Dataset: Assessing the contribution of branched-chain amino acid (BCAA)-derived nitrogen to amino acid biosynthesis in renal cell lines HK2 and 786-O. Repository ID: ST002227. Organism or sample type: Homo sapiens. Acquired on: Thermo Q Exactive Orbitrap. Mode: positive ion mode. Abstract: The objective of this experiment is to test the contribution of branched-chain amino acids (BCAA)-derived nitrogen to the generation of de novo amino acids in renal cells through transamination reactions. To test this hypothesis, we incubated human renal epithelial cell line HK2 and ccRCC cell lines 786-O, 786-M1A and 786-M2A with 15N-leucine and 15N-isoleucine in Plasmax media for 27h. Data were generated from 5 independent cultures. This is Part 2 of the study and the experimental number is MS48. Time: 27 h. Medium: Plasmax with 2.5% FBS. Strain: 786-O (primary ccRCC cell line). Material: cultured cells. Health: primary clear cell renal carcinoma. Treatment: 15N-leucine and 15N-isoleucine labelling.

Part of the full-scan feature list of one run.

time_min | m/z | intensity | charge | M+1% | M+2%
10.96 | 144.065 | 2.9e5 | - | - | -
10.96 | 314.148 | 2.9e5 | - | - | -
10.98 | 214.058 | 1.3e6 | - | - | -
10.98 | 161.164 | 1.2e6 | - | - | -
11.00 | 114.091 | 2.6e6 | - | - | -
11.00 | 278.207 | 1.5e6 | 1 | 12 | -
11.00 | 245.113 | 9.5e5 | - | - | -
11.00 | 161.092 | 7.6e5 | - | - | -
11.00 | 177.100 | 5.2e5 | - | - | -
11.00 | 197.095 | 4.8e5 | - | - | -
11.02 | 409.172 | 5.7e5 | - | - | -
11.02 | 103.061 | 4.9e5 | - | - | -
11.02 | 190.118 | 3.6e5 | - | - | -
11.02 | 236.112 | 2.4e5 | - | - | -
11.02 | 285.119 | 2.4e5 | - | - | -
11.04 | 161.138 | 4.4e5 | - | - | -
11.04 | 176.092 | 3.2e5 | - | - | -
11.04 | 403.131 | 3.1e5 | - | - | -
11.07 | 154.142 | 3.3e6 | - | - | -
11.07 | 246.156 | 4.2e5 | - | - | -
11.09 | 131.122 | 3.4e6 | - | - | -
11.09 | 161.645 | 1.2e6 | - | - | -
11.09 | 145.133 | 7.4e5 | - | - | -
11.09 | 151.133 | 4.4e5 | - | - | -
11.09 | 100.094 | 3.9e5 | - | - | -
11.09 | 277.223 | 3.3e5 | - | - | -
11.11 | 159.149 | 3.2e6 | 1 | 10 | 16
11.11 | 131.118 | 1.3e6 | - | - | -
11.11 | 199.180 | 1.1e6 | - | - | -
11.11 | 266.690 | 9.3e5 | 2 | 27 | -
11.11 | 261.107 | 9.1e5 | - | - | -
11.11 | 88.075 | 8.2e5 | - | - | -
11.11 | 98.984 | 8.0e5 | - | - | -
11.11 | 306.202 | 3.7e5 | - | - | -
11.11 | 110.096 | 2.8e5 | - | - | -
11.11 | 192.032 | 2.7e5 | - | - | -
11.13 | 138.127 | 1.2e6 | 1 | 9 | -
11.13 | 98.096 | 4.9e5 | - | - | -
11.15 | 282.184 | 5.0e5 | - | - | -
11.15 | 191.102 | 4.1e5 | - | - | -
11.15 | 75.100 | 3.9e5 | - | - | -
11.17 | 124.087 | 1.3e6 | - | - | -
11.17 | 360.149 | 1.0e6 | - | - | -
11.17 | 244.165 | 9.1e5 | - | - | -
11.17 | 129.138 | 8.0e5 | - | - | -
11.17 | 363.296 | 4.5e5 | - | - | -
11.17 | 160.108 | 3.5e5 | - | - | -
11.17 | 558.181 | 2.8e5 | - | - | -
11.17 | 277.139 | 2.8e5 | - | - | -
11.19 | 343.123 | 6.3e5 | - | - | -
11.19 | 198.146 | 5.1e5 | - | - | -
11.19 | 170.165 | 4.3e5 | - | - | -
11.19 | 395.286 | 2.9e5 | - | - | -
11.23 | 318.286 | 3.4e6 | 1 | 15 | -
11.23 | 576.192 | 3.1e6 | 1 | 24 | 6
11.23 | 156.042 | 6.1e5 | - | - | -
11.23 | 381.078 | 4.4e5 | - | - | -
11.23 | 325.112 | 4.0e5 | - | - | -
11.23 | 212.105 | 3.3e5 | - | - | -
11.23 | 217.202 | 3.1e5 | - | - | -
11.23 | 86.096 | 2.4e5 | - | - | -
11.25 | 365.275 | 2.3e6 | 1 | 18 | -
11.25 | 141.138 | 6.5e5 | - | - | -
11.25 | 185.070 | 4.3e5 | - | - | -
11.25 | 246.199 | 3.8e5 | - | - | -
11.25 | 137.118 | 3.6e5 | - | - | -
11.25 | 548.170 | 3.4e5 | - | - | -
11.25 | 244.201 | 2.8e5 | - | - | -
11.25 | 138.144 | 2.5e5 | - | - | -
11.27 | 359.006 | 2.0e6 | 1 | 16 | -
11.27 | 293.097 | 9.3e5 | - | - | -
11.27 | 183.141 | 7.6e5 | 2 | 18 | -
11.27 | 200.139 | 6.6e5 | - | - | -
11.27 | 261.120 | 6.0e5 | - | - | -
11.27 | 231.097 | 5.1e5 | - | - | -
11.27 | 376.992 | 3.5e5 | - | - | -
11.27 | 284.032 | 3.1e5 | - | - | -
11.27 | 125.000 | 3.0e5 | - | - | -
11.27 | 263.123 | 2.7e5 | - | - | -
11.27 | 423.226 | 2.7e5 | - | - | -
11.30 | 294.202 | 2.0e6 | 1 | 13 | -
11.30 | 129.612 | 1.8e6 | - | - | -
11.30 | 101.115 | 1.2e6 | - | - | -
11.30 | 167.644 | 1.1e6 | 2 | 20 | -
11.30 | 219.133 | 9.5e5 | 1 | 12 | -
11.30 | 277.150 | 4.9e5 | - | - | -
11.30 | 195.122 | 3.4e5 | - | - | -
11.30 | 172.096 | 3.1e5 | - | - | -
11.30 | 417.142 | 2.5e5 | - | - | -
11.32 | 273.228 | 1.2e6 | 1 | 13 | -
11.32 | 99.091 | 1.1e6 | - | - | -
11.32 | 249.191 | 9.1e5 | - | - | -
11.32 | 184.047 | 3.9e5 | - | - | -
11.32 | 275.103 | 3.4e5 | - | - | -
11.32 | 302.170 | 2.8e5 | - | - | -
11.32 | 206.186 | 2.5e5 | - | - | -
11.34 | 136.097 | 3.2e6 | - | - | -
11.34 | 445.164 | 6.2e5 | - | - | -
11.34 | 375.223 | 5.7e5 | - | - | -
11.34 | 115.086 | 5.4e5 | - | - | -
11.34 | 103.086 | 3.5e5 | - | - | -
11.36 | 139.099 | 4.9e5 | - | - | -
11.36 | 184.084 | 2.8e5 | - | - | -
11.38 | 89.071 | 2.1e6 | - | - | -
11.38 | 272.160 | 8.2e5 | - | - | -
11.40 | 274.212 | 1.0e6 | 1 | 11 | -
11.40 | 140.107 | 8.2e5 | - | - | -
11.40 | 152.107 | 6.9e5 | - | - | -
11.40 | 138.111 | 4.2e5 | - | - | -
11.40 | 213.159 | 3.8e5 | - | - | -
11.42 | 130.114 | 8.5e5 | - | - | -
11.42 | 138.091 | 6.1e5 | - | - | -
11.42 | 184.065 | 5.3e5 | - | - | -
11.42 | 363.132 | 3.8e5 | - | - | -
11.44 | 152.123 | 3.0e6 | 2 | 15 | -
11.44 | 137.610 | 2.9e6 | - | - | -
11.44 | 101.115 | 1.6e6 | - | - | -
11.44 | 107.083 | 1.1e6 | - | - | -
11.44 | 141.113 | 9.7e5 | - | - | -
11.44 | 197.164 | 9.6e5 | 1 | 11 | -
11.44 | 98.984 | 8.1e5 | - | - | -
11.44 | 357.216 | 5.3e5 | - | - | -
11.44 | 99.086 | 5.0e5 | - | - | -
11.44 | 199.144 | 5.0e5 | - | - | -
11.44 | 351.259 | 3.3e5 | - | - | -
11.46 | 101.107 | 2.7e6 | - | - | -
11.46 | 83.060 | 1.8e6 | - | - | -
11.46 | 318.249 | 1.6e6 | - | - | -
11.46 | 216.066 | 1.1e6 | - | - | -
11.46 | 289.222 | 7.0e5 | - | - | -
11.46 | 335.264 | 3.1e5 | - | - | -
11.46 | 275.134 | 3.1e5 | - | - | -
11.46 | 281.170 | 2.9e5 | - | - | -
11.46 | 277.259 | 2.6e5 | - | - | -
11.46 | 300.158 | 2.5e5 | - | - | -
11.48 | 166.107 | 2.6e6 | - | - | -
11.48 | 403.130 | 1.4e6 | - | - | -
11.48 | 118.086 | 1.2e6 | - | - | -
11.48 | 405.127 | 8.3e5 | - | - | -
11.48 | 164.091 | 5.7e5 | - | - | -
11.48 | 113.107 | 5.0e5 | - | - | -
11.48 | 114.066 | 4.7e5 | - | - | -
11.48 | 286.175 | 3.3e5 | - | - | -
11.50 | 400.140 | 1.4e6 | 1 | 26 | -
11.50 | 203.052 | 1.2e6 | - | - | -
11.50 | 489.113 | 9.4e5 | 1 | 24 | -
11.50 | 158.074 | 4.4e5 | - | - | -
11.50 | 193.094 | 2.9e5 | - | - | -
11.53 | 189.123 | 2.3e6 | 1 | 12 | -
11.53 | 146.081 | 1.8e6 | 1 | 9 | -
11.53 | 262.194 | 6.5e5 | - | - | -
11.53 | 244.079 | 6.3e5 | - | - | -
11.53 | 139.119 | 4.6e5 | - | - | -
11.53 | 608.238 | 3.6e5 | - | - | -
11.53 | 116.107 | 3.4e5 | - | - | -
11.53 | 347.264 | 2.7e5 | - | - | -
11.53 | 319.253 | 2.6e5 | - | - | -
11.53 | 349.244 | 2.5e5 | - | - | -
11.55 | 347.155 | 1.7e6 | 1 | 16 | -
11.55 | 204.170 | 9.3e5 | 1 | 9 | -
11.57 | 98.984 | 7.2e5 | - | - | -
11.57 | 431.072 | 2.6e5 | - | - | -
11.59 | 161.128 | 2.4e6 | 1 | 9 | -
11.59 | 219.181 | 5.2e5 | - | - | -
11.59 | 199.155 | 4.4e5 | - | - | -
11.59 | 102.087 | 3.2e5 | - | - | -
11.59 | 285.156 | 2.7e5 | - | - | -
11.59 | 175.135 | 2.5e5 | - | - | -
11.59 | 127.086 | 2.5e5 | - | - | -
11.61 | 101.071 | 1.4e6 | - | - | -
11.61 | 235.189 | 9.3e5 | - | - | -
11.61 | 625.114 | 8.0e5 | 1 | 33 | -
11.61 | 630.069 | 6.5e5 | 1 | 40 | -
11.61 | 118.098 | 5.6e5 | - | - | -
11.61 | 108.091 | 4.3e5 | - | - | -
11.61 | 332.185 | 4.0e5 | - | - | -
11.61 | 176.141 | 3.2e5 | - | - | -
11.61 | 102.094 | 2.6e5 | - | - | -
11.61 | 115.094 | 2.5e5 | - | - | -
11.63 | 608.087 | 3.3e6 | 1 | 36 | 9
11.63 | 143.118 | 3.0e6 | - | - | -
11.63 | 170.128 | 2.1e6 | 1 | 8 | -
11.63 | 204.086 | 1.4e6 | 1 | 5 | -
11.63 | 157.133 | 6.0e5 | - | - | -
11.63 | 138.055 | 5.1e5 | - | - | -
11.63 | 422.035 | 3.6e5 | - | - | -
11.63 | 203.223 | 3.0e5 | - | - | -
11.63 | 405.008 | 2.7e5 | - | - | -
11.63 | 212.043 | 2.4e5 | - | - | -
11.65 | 313.178 | 1.8e6 | 1 | 19 | -
11.65 | 274.687 | 9.1e5 | 2 | 26 | -
11.65 | 172.144 | 3.3e5 | - | - | -
11.65 | 472.684 | 3.2e5 | 2 | 78 | -
11.67 | 139.119 | 1.4e6 | - | - | -
11.67 | 379.291 | 8.0e5 | 1 | 19 | -
11.67 | 237.194 | 7.8e5 | - | - | -
11.67 | 447.284 | 7.3e5 | 1 | 10 | -
11.67 | 244.161 | 4.9e5 | - | - | -
11.67 | 169.642 | 4.5e5 | - | - | -
11.67 | 174.136 | 3.6e5 | - | - | -
11.67 | 258.179 | 3.5e5 | - | - | -
11.67 | 295.168 | 3.4e5 | - | - | -
11.67 | 652.051 | 3.1e5 | - | - | -
11.67 | 221.181 | 2.5e5 | - | - | -
11.67 | 236.158 | 2.4e5 | - | - | -
11.69 | 203.121 | 1.2e6 | - | - | -
11.69 | 242.186 | 7.7e5 | - | - | -
11.69 | 203.139 | 6.7e5 | - | - | -
11.69 | 289.733 | 6.4e5 | 2 | 33 | -
11.69 | 236.186 | 3.7e5 | - | - | -
11.69 | 234.133 | 2.8e5 | - | - | -
11.71 | 98.984 | 7.5e5 | - | - | -
11.71 | 144.121 | 4.4e5 | - | - | -
11.71 | 249.108 | 2.9e5 | - | - | -
11.71 | 157.631 | 2.6e5 | - | - | -
11.73 | 262.212 | 2.4e6 | 1 | 14 | -
11.73 | 247.207 | 6.2e5 | 2 | 30 | -
11.73 | 198.112 | 3.8e5 | - | - | -
11.73 | 115.123 | 3.3e5 | - | - | -
11.73 | 244.079 | 2.5e5 | - | - | -
11.73 | 163.144 | 2.4e5 | - | - | -
11.75 | 158.117 | 8.5e5 | - | - | -
11.78 | 281.735 | 2.5e5 | - | - | -
11.80 | 274.175 | 1.4e6 | 1 | 11 | -
11.80 | 128.953 | 1.2e6 | - | - | -
11.80 | 254.153 | 8.0e5 | 1 | 14 | -
11.80 | 363.296 | 6.7e5 | 1 | 24 | -
11.80 | 349.244 | 2.6e5 | - | - | -
11.82 | 203.102 | 3.8e5 | - | - | -
11.82 | 234.917 | 3.7e5 | - | - | -
11.82 | 104.117 | 3.7e5 | - | - | -
11.82 | 202.921 | 3.2e5 | - | - | -
11.82 | 290.170 | 3.2e5 | - | - | -
11.84 | 234.181 | 2.4e5 | - | - | -
11.86 | 100.075 | 7.7e5 | - | - | -
11.86 | 86.060 | 6.3e5 | - | - | -
11.86 | 369.252 | 3.2e5 | - | - | -
11.88 | 117.102 | 2.0e6 | 1 | 6 | -
11.88 | 104.095 | 4.8e5 | - | - | -
11.88 | 218.124 | 4.2e5 | - | - | -
11.88 | 205.118 | 3.5e5 | - | - | -
11.88 | 104.136 | 3.1e5 | - | - | -
11.88 | 478.305 | 2.4e5 | - | - | -
11.90 | 239.656 | 1.2e6 | 2 | 20 | -
11.90 | 244.201 | 1.1e6 | 1 | 15 | -
11.90 | 228.207 | 3.6e5 | - | - | -
11.90 | 218.678 | 3.2e5 | - | - | -
11.90 | 112.112 | 2.7e5 | - | - | -
11.92 | 139.018 | 1.8e6 | - | - | -
11.92 | 141.138 | 1.4e6 | 1 | 9 | -
11.92 | 232.140 | 4.8e5 | - | - | -
11.92 | 180.044 | 4.8e5 | - | - | -
11.92 | 144.113 | 4.0e5 | - | - | -
11.92 | 315.165 | 3.1e5 | - | - | -
11.92 | 182.084 | 2.8e5 | - | - | -
11.95 | 162.112 | 2.9e6 | - | - | -
11.95 | 210.133 | 2.7e6 | - | - | -
11.95 | 116.070 | 1.9e6 | - | - | -
11.95 | 166.107 | 1.4e6 | - | - | -
11.95 | 258.109 | 1.4e6 | - | - | -
11.95 | 403.131 | 1.1e6 | - | - | -
11.95 | 118.086 | 7.6e5 | - | - | -
11.95 | 309.203 | 4.5e5 | - | - | -
11.95 | 113.107 | 4.1e5 | - | - | -
11.95 | 147.162 | 3.6e5 | - | - | -
11.95 | 147.149 | 2.8e5 | - | - | -
11.95 | 190.191 | 2.6e5 | - | - | -
11.95 | 319.233 | 2.6e5 | - | - | -
11.97 | 183.149 | 4.3e5 | - | - | -
11.97 | 527.157 | 2.4e5 | - | - | -
11.99 | 246.217 | 2.5e6 | 1 | 15 | -
11.99 | 111.066 | 1.3e6 | - | - | -
11.99 | 250.050 | 7.8e5 | - | - | -
11.99 | 349.280 | 4.4e5 | - | - | -
11.99 | 178.992 | 3.5e5 | - | - | -
11.99 | 156.138 | 3.4e5 | - | - | -
11.99 | 310.234 | 2.9e5 | - | - | -
11.99 | 522.202 | 2.5e5 | - | - | -
12.01 | 200.172 | 5.1e5 | - | - | -
12.01 | 144.645 | 3.7e5 | - | - | -
12.03 | 114.091 | 3.2e6 | - | - | -
12.03 | 161.128 | 2.2e6 | 1 | 8 | -
12.03 | 139.123 | 1.1e6 | 1 | 10 | -
12.03 | 296.199 | 6.3e5 | - | - | -
12.03 | 312.194 | 4.3e5 | - | - | -
12.03 | 231.133 | 4.0e5 | - | - | -
12.03 | 279.685 | 3.2e5 | - | - | -
12.03 | 184.180 | 3.0e5 | - | - | -
12.05 | 261.120 | 8.9e5 | - | - | -
12.05 | 132.115 | 3.5e5 | - | - | -
12.05 | 268.168 | 2.9e5 | - | - | -
12.05 | 175.099 | 2.6e5 | - | - | -
12.07 | 98.984 | 7.7e5 | - | - | -
12.07 | 263.123 | 7.5e5 | - | - | -
12.07 | 201.159 | 3.2e5 | - | - | -
12.07 | 158.074 | 3.0e5 | - | - | -
12.07 | 264.120 | 2.8e5 | - | - | -
12.09 | 214.154 | 5.1e5 | - | - | -
12.09 | 186.123 | 2.6e5 | - | - | -
12.09 | 161.084 | 2.4e5 | - | - | -
12.11 | 149.593 | 2.4e6 | - | - | -
12.11 | 308.090 | 2.0e6 | - | - | -
12.11 | 223.074 | 9.7e5 | 1 | 9 | -
12.11 | 309.086 | 6.1e5 | - | - | -
12.11 | 149.057 | 3.8e5 | - | - | -
12.11 | 315.079 | 2.6e5 | - | - | -
12.13 | 148.060 | 1.3e6 | - | - | -
12.13 | 130.050 | 5.3e5 | - | - | -
12.13 | 348.139 | 5.3e5 | - | - | -
12.13 | 147.076 | 3.5e5 | - | - | -
12.13 | 150.095 | 2.4e5 | - | - | -
12.16 | 293.097 | 1.2e6 | 1 | 11 | -
12.16 | 373.189 | 3.4e5 | - | - | -
12.16 | 116.107 | 3.0e5 | - | - | -
12.18 | 157.097 | 2.8e6 | 1 | 8 | -
12.18 | 205.154 | 4.5e5 | - | - | -
12.18 | 323.180 | 3.1e5 | - | - | -
12.20 | 177.159 | 1.4e6 | 1 | 10 | -
12.20 | 180.086 | 1.1e6 | 1 | 8 | -
12.20 | 215.186 | 3.3e5 | - | - | -
12.20 | 124.075 | 2.8e5 | - | - | -
12.20 | 380.857 | 2.6e5 | - | - | -
12.20 | 146.117 | 2.6e5 | - | - | -
12.20 | 229.045 | 2.5e5 | - | - | -
12.22 | 231.217 | 3.2e6 | 1 | 14 | -
12.22 | 391.283 | 4.7e5 | - | - | -
12.22 | 145.635 | 3.4e5 | - | - | -
12.22 | 247.103 | 2.6e5 | - | - | -
12.22 | 176.961 | 2.5e5 | - | - | -
12.24 | 265.111 | 1.9e6 | - | - | -
12.24 | 338.075 | 3.5e5 | - | - | -
12.24 | 188.212 | 2.6e5 | - | - | -
12.26 | 288.252 | 1.2e6 | - | - | -
12.26 | 122.071 | 2.8e5 | - | - | -
12.26 | 257.149 | 2.4e5 | - | - | -
12.28 | 288.283 | 1.7e6 | - | - | -
12.28 | 185.164 | 1.3e6 | 1 | 8 | -
12.28 | 101.071 | 1.3e6 | - | - | -
12.28 | 86.096 | 9.3e5 | - | - | -
12.28 | 142.948 | 9.3e5 | - | - | -
12.28 | 159.628 | 4.3e5 | - | - | -
12.28 | 151.086 | 3.6e5 | - | - | -
12.28 | 103.955 | 3.5e5 | - | - | -
12.28 | 260.010 | 2.9e5 | - | - | -
12.28 | 225.123 | 2.7e5 | - | - | -
12.28 | 447.067 | 2.6e5 | - | - | -
12.30 | 147.112 | 6.9e5 | - | - | -
12.30 | 245.149 | 6.1e5 | - | - | -
12.30 | 228.206 | 5.7e5 | - | - | -
12.30 | 224.112 | 2.5e5 | - | - | -
12.32 | 428.036 | 8.8e5 | - | - | -
12.32 | 260.160 | 8.7e5 | - | - | -
12.32 | 98.984 | 8.4e5 | - | - | -
12.32 | 145.635 | 7.0e5 | - | - | -
12.32 | 438.841 | 3.7e5 | - | - | -
12.32 | 460.823 | 3.2e5 | - | - | -
12.32 | 358.875 | 2.5e5 | - | - | -
12.32 | 147.983 | 2.5e5 | - | - | -
12.34 | 130.620 | 1.6e6 | - | - | -
12.34 | 204.170 | 9.4e5 | 1 | 14 | -
12.34 | 132.102 | 4.1e5 | - | - | -
12.34 | 131.122 | 3.3e5 | - | - | -
12.34 | 429.032 | 3.1e5 | - | - | -
12.36 | 260.233 | 1.8e6 | 1 | 15 | -
12.36 | 86.096 | 1.4e6 | - | - | -
12.36 | 199.180 | 1.0e6 | 1 | 15 | -
12.36 | 218.984 | 8.0e5 | - | - | -
12.36 | 86.060 | 6.4e5 | - | - | -
12.36 | 188.139 | 5.9e5 | - | - | -
12.36 | 262.906 | 5.6e5 | - | - | -
12.36 | 140.010 | 3.4e5 | - | - | -
12.36 | 138.617 | 3.1e5 | - | - | -
12.36 | 218.222 | 2.4e5 | - | - | -
12.38 | 175.144 | 2.7e6 | 1 | 10 | -
12.38 | 321.285 | 9.6e5 | 1 | 15 | -
12.38 | 103.094 | 8.1e5 | - | - | -
12.38 | 144.645 | 7.6e5 | - | - | -
12.38 | 279.158 | 4.8e5 | - | - | -
12.38 | 110.100 | 4.3e5 | - | - | -
12.38 | 258.109 | 3.8e5 | - | - | -
12.38 | 266.690 | 3.6e5 | - | - | -
12.38 | 317.170 | 2.8e5 | - | - | -
12.38 | 103.086 | 2.6e5 | - | - | -
12.38 | 266.115 | 2.6e5 | - | - | -
12.38 | 158.123 | 2.5e5 | - | - | -
12.38 | 187.155 | 2.4e5 | - | - | -
12.41 | 149.023 | 6.3e5 | - | - | -
12.41 | 145.635 | 4.4e5 | - | - | -
12.41 | 187.144 | 3.8e5 | - | - | -
12.43 | 192.652 | 5.2e5 | - | - | -
12.43 | 257.112 | 3.6e5 | - | - | -
12.43 | 259.165 | 3.0e5 | - | - | -
12.43 | 260.222 | 2.4e5 | - | - | -
12.45 | 584.087 | 1.4e6 | 1 | 34 | -
12.45 | 405.008 | 8.5e5 | - | - | -
12.45 | 422.035 | 6.7e5 | - | - | -
12.45 | 130.086 | 4.2e5 | - | - | -
12.45 | 589.043 | 3.4e5 | - | - | -
12.45 | 232.201 | 3.2e5 | - | - | -
12.47 | 145.985 | 5.6e5 | - | - | -
